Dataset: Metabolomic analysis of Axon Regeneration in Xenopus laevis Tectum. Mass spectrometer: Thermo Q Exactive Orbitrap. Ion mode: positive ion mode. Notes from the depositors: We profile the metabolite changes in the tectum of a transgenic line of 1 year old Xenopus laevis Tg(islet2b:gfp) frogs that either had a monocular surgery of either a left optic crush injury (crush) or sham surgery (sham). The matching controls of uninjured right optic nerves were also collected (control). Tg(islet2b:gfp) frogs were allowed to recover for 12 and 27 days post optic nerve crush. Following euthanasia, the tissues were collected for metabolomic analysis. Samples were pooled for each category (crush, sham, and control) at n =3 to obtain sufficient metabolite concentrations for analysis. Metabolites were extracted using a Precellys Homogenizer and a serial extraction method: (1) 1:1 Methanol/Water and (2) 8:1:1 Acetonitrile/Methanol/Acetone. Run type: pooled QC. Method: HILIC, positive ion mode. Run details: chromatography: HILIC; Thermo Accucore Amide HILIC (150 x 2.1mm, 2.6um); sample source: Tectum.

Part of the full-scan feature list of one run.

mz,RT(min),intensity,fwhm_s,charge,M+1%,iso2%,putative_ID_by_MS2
104.107,2.46,1.2e7,3,1,6,-,
88.112,2.46,7.3e5,6,-,-,-,
137.045,2.48,5.2e5,5,-,-,-,
104.107,2.49,1.4e7,3,1,5,-,
104.107,2.51,4.8e6,4,1,15,-,
279.092,2.51,2.4e6,4,1,18,1,
272.257,2.51,4.7e5,13,-,-,-,
86.097,2.53,6.0e5,4,-,-,-,
104.107,2.56,1.6e7,4,-,-,-,
137.045,2.56,2.3e6,4,-,-,-,
333.333,2.56,1.5e6,20,-,-,-,
182.103,2.56,7.7e5,6,-,-,-,
88.112,2.56,7.3e5,4,-,-,-,
74.097,2.58,1.7e6,3,-,-,-,
74.097,2.59,3.4e6,3,1,8,-,
83.061,2.61,1.6e6,3,1,4,-,
104.107,2.63,1.8e7,7,1,5,-,
86.097,2.63,6.6e6,4,1,5,-,
88.112,2.63,1.1e6,4,-,-,-,
105.042,2.63,8.7e5,4,1,4,-,
95.060,2.63,5.5e5,4,-,-,-,
104.107,2.65,3.1e6,3,-,-,-,
74.097,2.65,2.9e6,5,-,-,-,
137.045,2.68,4.0e6,3,-,-,-,
105.110,2.68,5.5e5,3,-,-,-,
88.112,2.68,5.5e5,3,-,-,-,
105.042,2.69,6.7e5,4,-,-,-,
137.045,2.72,1.1e7,5,-,-,-,
154.072,2.72,9.2e5,4,1,5,-,C5H8N5O+
159.027,2.72,7.0e5,4,-,-,-,
182.103,2.75,2.3e6,10,1,7,-,
279.092,2.75,1.6e6,9,1,20,-,
136.061,2.75,1.5e6,9,1,4,-,
205.078,2.75,6.2e5,9,1,10,-,
178.072,2.75,5.5e5,7,1,9,-,
100.112,2.76,1.2e6,5,-,-,-,
74.097,2.81,2.5e6,5,-,-,-,
137.045,2.83,9.4e6,7,1,6,-,C5H5N4O+
104.107,2.84,1.9e6,8,-,-,-,
88.112,2.93,4.7e5,5,-,-,-,
74.097,2.95,8.1e6,3,1,5,-,
104.107,2.95,7.0e6,3,1,6,-,
100.112,2.95,2.3e6,3,-,-,-,
105.042,2.95,1.4e6,3,1,4,-,
95.061,2.95,9.1e5,3,1,5,-,
81.045,2.95,6.1e5,4,-,-,-,
87.092,2.95,4.3e5,3,-,-,-,
104.107,2.98,3.4e6,5,-,-,-,
88.112,3.03,4.4e5,2,-,-,-,
332.329,3.04,3.0e6,7,-,-,-,
86.097,3.04,2.5e6,7,1,5,-,
304.298,3.04,1.9e6,7,-,-,-,C21H38N [M]+
105.042,3.04,7.6e5,4,-,-,-,
114.066,3.04,6.4e5,5,-,-,-,
318.291,3.04,4.2e5,8,-,-,-,
284.330,3.05,1.9e7,8,-,-,-,C19H42N+
137.045,3.05,6.0e6,7,-,-,-,
104.107,3.05,4.5e6,5,1,10,-,
256.299,3.05,1.9e6,7,-,-,-,
182.103,3.05,1.8e6,6,1,7,-,
279.092,3.05,1.5e6,7,-,-,-,
100.112,3.05,1.4e6,6,-,-,-,
130.159,3.05,1.2e6,8,1,8,-,
136.061,3.05,8.3e5,6,-,-,-,
146.117,3.05,6.6e5,7,-,-,-,
205.078,3.05,4.5e5,6,1,9,-,
300.325,3.10,6.5e5,7,-,-,-,
114.066,3.10,5.7e5,3,-,-,-,
125.107,3.10,5.4e5,8,1,7,-,
272.184,3.10,4.6e5,11,1,14,-,
348.209,3.10,4.4e5,10,1,21,-,
83.061,3.15,5.6e6,4,-,-,-,
74.097,3.18,2.4e6,4,-,-,-,
104.107,3.21,1.5e6,9,-,-,-,
284.330,3.22,1.3e7,19,-,-,-,C19H42N+
83.061,3.22,5.8e6,3,-,-,-,
86.097,3.22,2.5e6,4,-,-,-,
332.330,3.22,1.9e6,10,-,-,-,
123.079,3.22,1.3e6,5,-,-,-,
95.060,3.24,2.5e6,4,-,-,-,
81.045,3.25,4.4e6,5,-,-,-,
95.060,3.25,3.7e6,4,-,-,-,
83.061,3.27,5.8e7,9,-,-,-,
81.045,3.27,7.8e6,5,-,-,-,
82.053,3.27,2.9e6,3,1,9,-,
154.072,3.27,8.0e5,28,1,5,-,C5H8N5O+
732.551,3.30,1.5e7,15,1,44,8,
760.582,3.30,1.2e7,15,1,49,-,PC 34:1; C42H82NO8P [M+H]+
806.566,3.30,7.8e6,14,1,49,18,PC 38:6; C46H80NO8P [M+H]+
95.061,3.30,7.4e6,4,-,-,-,
100.112,3.30,5.8e6,8,-,-,-,
137.045,3.30,4.4e6,13,1,5,-,
758.567,3.30,3.1e6,15,1,45,-,
782.567,3.30,3.1e6,14,1,49,9,
780.551,3.30,2.9e6,14,1,53,-,
279.092,3.30,1.7e6,18,1,17,1,
832.582,3.30,1.5e6,9,1,51,-,C48H82NO8P [M+H]+
730.535,3.30,1.5e6,15,1,45,-,C40H77NO8P+
786.598,3.30,1.2e6,15,1,43,-,PC 36:2; C44H84NO8P [M+H]+
804.551,3.30,1.1e6,14,1,49,-,
834.598,3.30,9.7e5,14,1,60,13,
718.572,3.30,7.1e5,15,-,-,-,PC O-32:1; C40H80NO7P [M+H]+
84.508,3.30,6.2e5,5,-,-,-,
744.587,3.30,6.1e5,15,1,44,-,
114.066,3.30,5.5e5,29,-,-,-,
792.587,3.30,4.9e5,12,1,42,-,PC O-38:6; C46H82NO7P [M+H]+
778.535,3.30,4.8e5,14,1,37,-,
704.520,3.30,4.6e5,15,1,44,-,
178.072,3.30,4.4e5,7,-,-,-,
136.061,3.32,6.7e5,47,-,-,-,
81.045,3.34,8.7e6,8,-,-,-,
81.394,3.34,7.4e5,15,-,-,-,
83.061,3.36,5.6e7,8,-,-,-,
95.061,3.38,8.4e6,8,-,-,-,
100.112,3.38,6.8e6,8,-,-,-,
83.061,3.40,4.7e7,5,-,-,-,
762.588,3.40,1.4e6,15,-,-,-,
747.606,3.40,8.8e5,15,-,-,-,
84.508,3.40,6.0e5,12,-,-,-,
81.045,3.42,1.0e7,6,-,-,-,
123.079,3.42,4.5e6,7,-,-,-,
83.061,3.44,6.0e7,5,-,-,-,
301.284,3.44,1.5e6,5,-,-,-,
87.092,3.44,1.2e6,57,1,6,-,
746.603,3.46,1.9e6,15,-,-,-,
734.567,3.46,1.4e6,14,1,52,15,
248.221,3.46,1.2e6,15,1,14,-,
706.536,3.46,6.5e5,15,1,41,-,PC 30:0; C38H76NO8P [M+H]+
126.127,3.48,1.3e6,17,-,-,-,
97.040,3.50,2.3e6,17,-,-,-,
138.122,3.50,5.4e5,45,-,-,-,
709.944,3.50,4.2e5,29,-,-,-,
95.061,3.52,1.0e7,15,-,-,-,
102.128,3.52,1.5e6,4,-,-,-,
84.058,3.52,5.8e5,61,-,-,-,
880.509,3.52,4.2e5,26,1,51,-,
83.061,3.54,5.9e7,10,-,-,-,
82.053,3.54,4.6e6,22,-,-,-,
102.128,3.57,1.2e7,5,-,-,-,
100.112,3.59,1.1e7,8,1,9,-,
526.291,3.63,6.4e6,20,1,30,4,LPE 22:6; C27H44NO7P [M+H]+
301.284,3.63,6.2e6,20,1,18,-,
329.315,3.63,3.5e6,17,1,20,1,
502.291,3.63,2.2e6,20,1,25,3,
141.138,3.63,1.2e6,32,1,10,-,
500.275,3.63,1.0e6,25,1,27,7,LPE 20:5; C25H42NO7P [M+H]+
687.430,3.63,5.8e5,18,2,78,-,
171.149,3.63,5.8e5,23,1,10,-,
709.443,3.63,5.8e5,29,1,26,-,
665.417,3.63,5.7e5,23,2,62,-,
643.403,3.63,5.6e5,11,2,75,-,
219.148,3.63,5.4e5,26,1,13,-,
83.061,3.65,6.2e7,10,1,5,-,
100.112,3.65,1.6e7,6,1,6,-,
95.061,3.65,1.1e7,31,-,-,-,
81.045,3.65,1.0e7,5,-,-,-,
100.112,3.69,1.5e7,6,-,-,-,
94.065,3.73,5.8e5,21,1,7,-,
118.122,3.75,4.2e6,6,-,-,-,
82.053,3.75,3.7e6,4,1,4,-,
102.128,3.77,1.6e7,8,-,-,-,
568.337,3.79,3.4e6,27,1,30,5,LPC 22:6; C30H50NO7P [M+H]+
202.179,3.79,1.6e6,5,-,-,-,
102.128,3.81,1.8e7,6,-,-,-,
522.353,3.81,7.9e6,26,1,26,4,LPC 18:1; C26H52NO7P [M+H]+
496.338,3.81,6.6e6,19,1,27,3,LPC 16:0; C24H50NO7P [M+H]+
494.322,3.81,5.8e6,19,1,25,4,
544.338,3.81,1.8e6,27,1,29,5,C26H52NNaO7P+
542.322,3.81,1.2e6,25,1,24,-,LPC 20:5; C28H48NO7P [M+H]+
731.456,3.81,5.7e5,28,2,82,-,
753.469,3.81,5.5e5,17,2,71,-,
520.338,3.81,4.6e5,24,1,28,10,
524.369,3.81,4.3e5,14,1,26,-,
250.200,3.83,4.1e5,87,-,-,-,
83.061,3.85,5.6e7,9,1,0,-,
72.081,3.85,8.7e5,71,-,-,-,
83.061,3.88,5.6e7,5,1,0,-,
74.097,3.88,1.4e7,28,-,-,-,
102.091,3.88,3.1e6,57,1,5,-,
104.107,3.88,2.1e6,4,-,-,-,
775.984,3.88,4.4e5,14,-,-,-,
102.128,3.90,1.7e7,7,1,10,-,
95.061,3.90,9.0e6,6,1,6,-,
82.053,3.92,4.0e6,8,1,2,-,
113.107,3.92,3.5e6,14,-,-,-,
83.061,3.94,4.6e7,6,-,-,-,
81.045,3.94,1.0e7,18,-,-,-,
97.040,3.94,2.6e6,30,-,-,-,
153.090,3.94,1.7e6,5,-,-,-,
155.087,3.94,5.0e5,5,-,-,-,
210.133,3.96,3.5e6,6,-,-,-,
118.123,3.98,9.7e6,10,-,-,-,
202.179,3.98,9.4e6,8,-,-,-,
284.330,3.98,8.6e6,7,-,-,-,C19H42N+
158.153,3.98,2.5e6,8,1,10,-,
246.205,3.98,1.2e6,11,1,14,-,C13H28NO3+
146.117,3.98,7.9e5,10,-,-,-,
797.495,3.98,5.5e5,7,2,81,-,
269.087,3.98,4.9e5,25,1,13,-,
775.482,3.98,4.8e5,25,-,-,-,
81.045,4.02,9.5e6,15,-,-,-,
74.097,4.02,8.4e6,6,-,-,-,
102.128,4.04,2.6e7,15,-,-,-,
113.107,4.04,6.1e6,5,-,-,-,
86.097,4.04,1.1e6,8,-,-,-,
104.107,4.06,2.5e6,8,-,-,-,
83.061,4.10,5.6e7,12,-,-,-,
81.045,4.10,9.8e6,5,-,-,-,
210.133,4.12,1.4e7,7,-,-,-,
83.061,4.14,5.1e7,4,-,-,-,
83.061,4.18,5.3e7,6,-,-,-,
123.079,4.18,4.2e6,4,-,-,-,
202.179,4.20,1.2e7,14,1,10,-,
153.090,4.20,2.4e6,22,1,4,33,
570.281,4.20,1.9e6,23,1,33,4,C28H45NO9P+
117.113,4.20,5.3e5,22,-,-,-,C4H13N4+
74.097,4.21,2.1e7,6,-,-,-,
97.076,4.21,1.1e6,46,-,-,-,
81.045,4.23,1.1e7,5,1,4,-,
74.097,4.23,1.0e7,5,-,-,-,
82.053,4.26,4.5e6,8,1,3,-,
97.040,4.26,3.2e6,27,-,-,-,
138.066,4.26,1.3e6,83,1,7,-,
91.113,4.26,1.1e6,67,-,-,-,
80.050,4.26,5.8e5,53,-,-,-,
95.024,4.26,5.7e5,32,-,-,-,
83.061,4.28,5.7e7,5,-,-,-,
81.045,4.28,1.0e7,13,1,5,-,
83.061,4.33,5.6e7,8,-,-,-,
210.133,4.33,2.7e7,15,1,0,1,
74.097,4.33,2.0e7,9,1,5,-,
118.123,4.33,1.6e7,21,1,6,-,
202.179,4.33,1.0e7,8,-,-,-,
113.107,4.33,9.9e6,15,1,7,-,
284.330,4.33,8.8e6,7,-,-,-,C19H42N+
104.107,4.33,7.1e6,14,-,-,-,
211.136,4.33,2.3e6,19,1,3,-,
111.092,4.33,1.9e6,33,1,6,-,
337.145,4.33,1.2e6,7,-,-,-,
125.107,4.33,8.5e5,17,1,9,-,
196.003,4.33,7.3e5,18,-,-,-,
139.086,4.33,6.3e5,8,-,-,-,
254.159,4.33,6.2e5,29,-,-,-,C10H24NO6+
129.102,4.33,6.0e5,44,1,7,-,
304.299,4.33,5.6e5,7,1,24,-,
168.113,4.33,5.2e5,19,-,-,-,C8H14N3O+
131.081,4.33,5.0e5,16,-,-,-,
298.309,4.33,4.9e5,7,-,-,-,
134.117,4.33,4.7e5,10,-,-,-,
521.333,4.33,4.6e5,10,1,30,30,
168.126,4.33,4.5e5,7,-,-,-,
308.242,4.33,4.3e5,19,-,-,-,C15H34NO5+
95.061,4.35,9.5e6,16,-,-,-,
88.076,4.35,4.0e6,16,1,4,-,
100.112,4.37,6.4e6,13,-,-,-,
241.049,4.39,6.7e5,25,-,-,-,
222.169,4.42,5.8e5,92,-,-,-,
208.117,4.42,4.7e5,25,-,-,-,
83.061,4.44,4.8e7,6,-,-,-,
88.076,4.44,2.6e6,9,-,-,-,
74.097,4.46,2.0e7,10,1,3,-,
82.053,4.46,3.9e6,13,-,-,-,
104.107,4.48,8.9e7,4,1,0,-,
105.110,4.48,4.8e6,5,-,-,-,
83.061,4.50,4.9e7,5,-,-,-,
83.061,4.53,5.0e7,3,-,-,-,
74.097,4.53,2.0e7,5,-,-,-,
118.122,4.53,5.9e6,7,-,-,-,
205.096,4.53,7.7e5,15,1,20,-,
95.061,4.54,9.5e6,5,-,-,-,
102.055,4.54,3.7e6,29,1,5,-,
104.105,4.54,9.0e5,7,-,-,-,
90.092,4.54,8.0e5,49,-,-,-,
104.107,4.57,1.6e8,4,1,12,-,
104.107,4.58,3.4e8,4,1,6,-,
74.097,4.58,2.2e7,3,-,-,-,
116.107,4.58,2.7e6,11,-,-,-,
323.224,4.58,1.5e6,5,1,7,-,
83.061,4.60,5.0e7,6,1,0,-,
104.107,4.62,3.9e8,4,1,5,-,
105.110,4.62,2.1e7,5,-,-,-,
81.045,4.64,9.1e6,8,-,-,-,
95.061,4.64,9.1e6,14,1,6,-,
84.058,4.64,4.1e5,8,-,-,-,
83.061,4.65,5.5e7,8,-,-,-,
104.107,4.67,4.3e8,4,1,6,-,
123.079,4.67,3.2e6,14,-,-,-,
97.040,4.67,2.7e6,12,-,-,-,
166.086,4.67,2.7e6,4,1,11,-,
113.107,4.67,2.0e6,7,-,-,-,
105.104,4.67,1.6e6,9,-,-,-,
138.066,4.67,9.9e5,12,-,-,-,
79.990,4.69,5.2e5,8,-,-,-,
104.107,4.71,6.3e8,6,1,4,-,
105.110,4.71,3.5e7,5,1,2,-,
83.061,4.75,4.4e7,6,1,0,-,
81.045,4.75,7.9e6,8,-,-,-,
87.092,4.75,2.2e6,7,-,-,-,
105.042,4.75,1.5e6,28,-,-,-,
83.061,4.76,5.2e7,10,1,0,-,
104.107,4.78,4.1e8,4,-,-,-,
284.330,4.78,4.2e6,4,1,20,-,C19H42N+
210.133,4.78,2.8e6,7,-,-,-,
116.107,4.78,2.5e6,4,1,8,-,
166.086,4.78,2.4e6,4,1,8,-,
207.206,4.78,9.5e5,4,1,12,-,
243.182,4.78,9.1e5,4,1,12,29,
196.003,4.78,5.0e5,5,-,-,-,
332.329,4.78,4.7e5,4,-,-,-,
74.097,4.81,1.2e7,6,-,-,-,
95.060,4.81,6.0e6,8,-,-,-,
102.128,4.81,2.9e6,8,-,-,-,
88.076,4.81,9.1e5,6,-,-,-,
83.061,4.83,3.7e7,7,1,6,-,
105.110,4.84,2.8e7,10,-,-,-,
104.107,4.86,5.1e8,4,1,0,-,
83.061,4.86,4.3e7,4,1,5,-,
74.097,4.86,1.4e7,5,1,5,-,
102.055,4.86,3.8e6,6,-,-,-,
118.122,4.86,1.4e6,7,-,-,-,
81.045,4.87,5.0e6,4,-,-,-,
138.121,4.87,3.0e6,7,-,-,-,
106.086,4.87,1.4e6,15,-,-,-,
104.107,4.89,4.2e8,5,1,0,-,
74.097,4.89,1.6e7,4,1,5,-,
105.042,4.89,2.2e6,10,-,-,-,
210.133,4.90,1.9e6,7,-,-,-,
113.107,4.90,1.8e6,11,-,-,-,
116.107,4.90,1.5e6,10,-,-,-,
144.982,4.90,6.6e5,7,1,5,40,
104.107,4.92,3.6e8,5,1,0,-,
81.045,4.92,3.2e6,6,-,-,-,
132.101,4.92,3.0e6,5,1,6,-,
97.040,4.92,1.1e6,6,-,-,-,
74.097,4.94,9.1e6,4,-,-,-,
91.113,4.94,1.2e6,4,-,-,-,
105.104,4.94,1.1e6,6,-,-,-,
88.076,4.94,5.7e5,6,-,-,-,
83.061,4.95,2.7e7,4,-,-,-,
105.042,4.95,3.3e6,4,1,4,-,
87.092,4.95,1.0e6,4,-,-,-,
74.097,4.97,4.0e6,2,-,-,-,
83.061,4.98,6.4e6,3,-,-,-,
104.107,4.99,2.0e8,3,1,0,-,
74.097,4.99,9.4e6,6,-,-,-,
138.121,4.99,5.3e6,3,-,-,-,
81.045,4.99,1.5e6,4,-,-,-,
74.097,5.01,3.0e6,4,-,-,-,
104.106,5.03,2.7e8,3,1,0,-,
74.096,5.03,3.9e6,5,-,-,-,
138.121,5.03,3.5e6,4,-,-,-,
91.113,5.03,1.3e6,3,-,-,-,
105.104,5.03,9.0e5,4,-,-,-,
104.106,5.06,1.6e8,3,-,-,-,
90.976,5.06,4.1e5,3,-,-,-,
74.097,5.09,5.5e6,3,-,-,-,
83.061,5.09,3.0e6,5,-,-,-,
105.042,5.09,2.0e6,4,-,-,-,
95.061,5.09,1.1e6,3,-,-,-,
83.061,5.12,3.1e6,7,-,-,-,
138.121,5.13,2.6e6,4,1,2,-,
74.097,5.13,1.9e6,4,1,6,-,
284.330,5.13,1.2e6,2,1,20,-,
90.977,5.13,5.1e5,2,-,-,-,
132.101,5.13,4.3e5,5,-,-,-,
104.107,5.14,1.4e8,2,1,0,-,
74.097,5.14,1.0e7,5,1,1,-,
105.110,5.14,7.3e6,3,1,2,-,
102.128,5.14,1.0e6,4,-,-,-,
113.107,5.14,5.2e5,3,-,-,-,
75.100,5.14,4.4e5,3,-,-,-,
106.086,5.14,4.4e5,3,1,5,-,
79.990,5.15,8.9e5,6,1,2,-,
104.107,5.17,3.1e7,2,1,1,1,
138.122,5.17,1.3e6,7,-,-,-,
105.042,5.19,2.3e6,6,-,-,-,
74.097,5.20,2.1e6,2,-,-,-,
104.107,5.22,3.3e7,2,1,6,-,
74.097,5.22,3.7e6,2,-,-,-,
105.042,5.22,2.2e6,4,-,-,-,
138.121,5.22,9.8e5,5,-,-,-,
83.061,5.22,6.2e5,6,-,-,-,
104.107,5.24,6.9e7,2,1,0,-,
105.110,5.24,3.7e6,4,1,2,-,
90.977,5.24,5.7e5,4,-,-,-,
104.107,5.26,4.3e7,4,1,0,-,
105.042,5.27,5.0e6,5,1,4,-,
74.097,5.27,2.1e6,3,-,-,-,
104.107,5.31,8.3e7,4,1,0,-,
74.097,5.31,6.4e6,5,1,4,-,
105.110,5.31,4.4e6,5,1,0,-,
105.042,5.31,2.8e6,3,-,-,-,
284.330,5.31,1.1e6,7,1,20,2,C19H42N+
226.950,5.31,6.2e5,9,1,3,2,
158.963,5.31,5.3e5,4,1,1,-,
105.042,5.35,2.7e6,7,-,-,-,
104.107,5.36,5.1e7,3,-,-,-,
104.107,5.39,1.0e7,3,1,0,-,
105.042,5.39,2.2e6,4,-,-,-,
104.107,5.42,1.2e7,4,1,0,-,
